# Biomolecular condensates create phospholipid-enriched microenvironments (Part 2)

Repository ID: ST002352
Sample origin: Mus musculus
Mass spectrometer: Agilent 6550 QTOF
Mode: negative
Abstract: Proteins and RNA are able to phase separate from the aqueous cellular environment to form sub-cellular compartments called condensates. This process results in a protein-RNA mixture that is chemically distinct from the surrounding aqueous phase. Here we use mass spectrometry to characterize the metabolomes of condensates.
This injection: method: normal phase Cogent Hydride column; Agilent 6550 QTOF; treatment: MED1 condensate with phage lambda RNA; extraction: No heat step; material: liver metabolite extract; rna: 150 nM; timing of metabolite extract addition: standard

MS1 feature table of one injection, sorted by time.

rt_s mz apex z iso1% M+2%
63 654.026 1.2e4 - - -
64 736.518 4.9e4 - - -
64 497.167 4.0e4 - - -
64 270.988 2.6e4 - - -
64 157.955 2.4e4 - - -
64 285.002 2.2e4 - - -
64 302.999 2.0e4 - - -
64 310.001 1.5e4 - - -
64 670.028 1.3e4 - - -
64 424.011 1.3e4 - - -
64 498.017 1.3e4 - - -
64 656.031 1.3e4 - - -
64 383.009 1.3e4 - - -
64 612.023 1.3e4 - - -
64 825.029 1.2e4 - - -
64 556.019 1.2e4 - - -
64 758.030 1.2e4 - - -
64 538.020 1.2e4 - - -
64 804.036 1.2e4 - - -
64 776.032 1.2e4 - - -
64 764.032 1.2e4 - - -
64 756.029 1.2e4 - - -
64 808.035 1.2e4 - - -
64 616.023 1.1e4 - - -
65 397.068 4.9e4 - - -
65 361.999 2.6e4 - - -
65 155.001 2.5e4 - - -
65 685.019 1.5e4 - - -
65 658.037 1.4e4 - - -
65 325.003 1.4e4 - - -
65 292.008 1.4e4 - - -
65 738.028 1.3e4 - - -
66 501.179 4.5e4 - - -
66 515.195 3.6e4 - - -
66 235.954 3.1e4 - - -
66 288.930 3.1e4 - - -
66 403.066 2.9e4 - - -
66 405.017 2.6e4 - - -
66 117.929 2.5e4 - - -
66 317.045 2.3e4 - - -
66 309.102 2.2e4 - - -
66 356.172 1.7e4 - - -
66 361.015 1.6e4 - - -
66 463.099 1.6e4 - - -
66 674.029 1.5e4 - - -
66 397.014 1.4e4 - - -
66 406.020 1.4e4 - - -
66 590.248 1.3e4 - - -
66 374.010 1.3e4 - - -
66 80.917 1.2e4 - - -
67 363.182 3.9e4 - - -
67 194.906 3.8e4 - - -
67 130.945 3.4e4 - - -
67 515.270 3.0e4 - - -
67 828.317 2.2e4 - - -
67 857.270 1.9e4 - - -
67 140.986 1.9e4 - - -
67 1036.006 1.9e4 - - -
67 696.026 1.9e4 - - -
67 416.003 1.6e4 - - -
67 698.020 1.6e4 - - -
67 387.010 1.6e4 - - -
67 697.023 1.5e4 - - -
67 535.014 1.4e4 - - -
67 185.014 1.4e4 - - -
67 161.010 1.4e4 - - -
67 272.002 1.4e4 - - -
68 347.187 4.4e4 - - -
68 138.985 4.0e4 - - -
68 400.017 1.5e4 - - -
69 588.259 1.8e4 - - -
69 312.010 1.4e4 - - -
70 242.996 4.7e4 - - -
70 155.866 4.6e4 - - -
70 94.995 3.3e4 - - -
70 122.976 2.9e4 - - -
70 234.996 2.2e4 - - -
70 508.044 1.9e4 - - -
70 839.487 1.7e4 - - -
70 202.998 1.7e4 - - -
70 313.065 1.4e4 - - -
70 231.996 1.3e4 - - -
71 841.501 3.1e4 - - -
71 200.991 2.6e4 - - -
71 433.068 1.8e4 - - -
71 419.078 1.7e4 - - -
71 167.002 1.7e4 - - -
71 373.083 1.5e4 - - -
71 819.029 1.3e4 - - -
71 817.032 1.3e4 - - -
71 194.012 1.2e4 - - -
71 863.032 1.1e4 - - -
71 875.034 1.1e4 - - -
72 435.083 3.0e4 - - -
72 317.030 2.3e4 - - -
72 234.005 1.8e4 - - -
72 347.997 1.5e4 - - -
72 717.022 1.5e4 - - -
72 391.092 1.2e4 - - -
73 245.011 4.3e4 - - -
